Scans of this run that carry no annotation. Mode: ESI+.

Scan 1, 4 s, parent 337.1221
M/Z	Abund
280.056	0.38
277.033	0.32
172.989	0.31
123.060	0.31
105.031	1.00

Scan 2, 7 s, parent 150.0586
M/Z	Abund
150.062	1.00
131.925	0.09
130.958	0.13
128.018	0.14
115.975	0.15
106.033	0.16
105.028	0.93
95.081	0.10

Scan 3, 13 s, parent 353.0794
M/Z	Abund
353.084	1.00
300.915	0.12
275.064	0.13
273.083	0.16
272.066	0.11
264.080	0.15
260.987	0.11
250.058	0.13
248.967	0.12
248.061	0.12
242.051	0.11
239.103	0.11
234.962	0.16
219.026	0.17
216.944	0.11
203.051	0.43
177.056	0.13
128.105	0.11

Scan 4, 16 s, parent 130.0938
M/Z	Abund
130.094	1.00
128.020	0.05
127.033	0.07
125.959	0.06
120.026	0.06
113.070	0.11
112.083	0.66
103.020	0.06
98.009	0.10
84.039	0.62

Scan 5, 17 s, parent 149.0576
M/Z	Abund
149.057	1.00
147.049	0.01
140.022	0.01
139.017	0.02
137.026	0.01
131.049	0.02
131.028	0.01
130.046	0.11
125.023	0.02
122.014	0.02
120.019	0.02
119.017	0.02
105.029	0.12
102.051	0.03
85.042	0.01
84.039	0.06

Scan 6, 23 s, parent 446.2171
M/Z	Abund
444.155	0.05
415.146	0.04
348.950	0.04
309.015	0.04
301.936	0.04
276.902	0.04
270.103	0.08
265.037	0.03
255.933	0.04
248.025	0.07
242.023	0.05
233.085	0.10
171.021	0.04
152.054	0.05
149.056	0.09
147.109	0.04
132.099	1.00
86.089	0.15

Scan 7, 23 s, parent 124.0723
M/Z	Abund
124.072	1.00
109.010	0.10
107.028	0.03
100.023	0.06
82.061	0.06

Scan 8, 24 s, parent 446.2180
M/Z	Abund
424.925	0.06
405.006	0.06
397.145	0.05
337.728	0.08
335.000	0.07
334.107	0.07
314.101	0.06
244.078	0.06
234.069	0.08
203.054	0.05
173.049	0.07
156.983	0.06
152.056	0.13
152.032	0.05
149.060	0.05
133.101	0.08
132.099	1.00
86.091	0.22

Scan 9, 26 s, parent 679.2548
M/Z	Abund
635.327	0.05
566.070	0.05
523.942	0.07
502.978	0.07
490.937	0.05
465.957	0.06
428.959	0.06
378.968	0.05
366.143	0.40
365.137	1.00
339.099	0.06
338.108	0.22
337.108	0.63
321.045	0.05
299.071	0.06
275.064	0.06
241.074	0.09
163.068	0.06

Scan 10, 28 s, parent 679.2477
M/Z	Abund
542.051	0.08
535.654	0.05
535.495	0.04
514.006	0.04
484.965	0.06
483.108	0.05
472.743	0.06
468.869	0.06
463.568	0.05
462.062	0.04
439.030	0.05
367.144	0.07
366.140	0.26
366.098	0.06
365.136	1.00
338.110	0.07
337.106	0.42
203.999	0.04

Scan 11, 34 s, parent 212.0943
M/Z	Abund
194.973	0.12
194.042	0.06
192.074	0.08
189.000	0.07
169.950	0.08
166.028	0.08
157.096	0.07
153.952	0.05
151.098	0.10
150.063	0.19
149.059	1.00
126.048	0.11
118.982	0.10
105.031	0.56
90.940	0.05

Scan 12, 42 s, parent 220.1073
M/Z	Abund
220.107	0.20
208.986	0.05
207.030	0.04
206.054	0.05
198.093	0.04
196.932	0.05
195.961	0.04
187.045	0.04
185.078	0.06
176.116	1.00
152.976	0.04
147.080	0.04
132.078	0.05
105.031	0.05
96.061	0.04
95.064	0.04
95.051	0.05
82.059	0.20

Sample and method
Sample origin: Homo sapiens
Acquired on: maXis
This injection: material: skin; clinical group: healthy
Project: DrugMetabolism
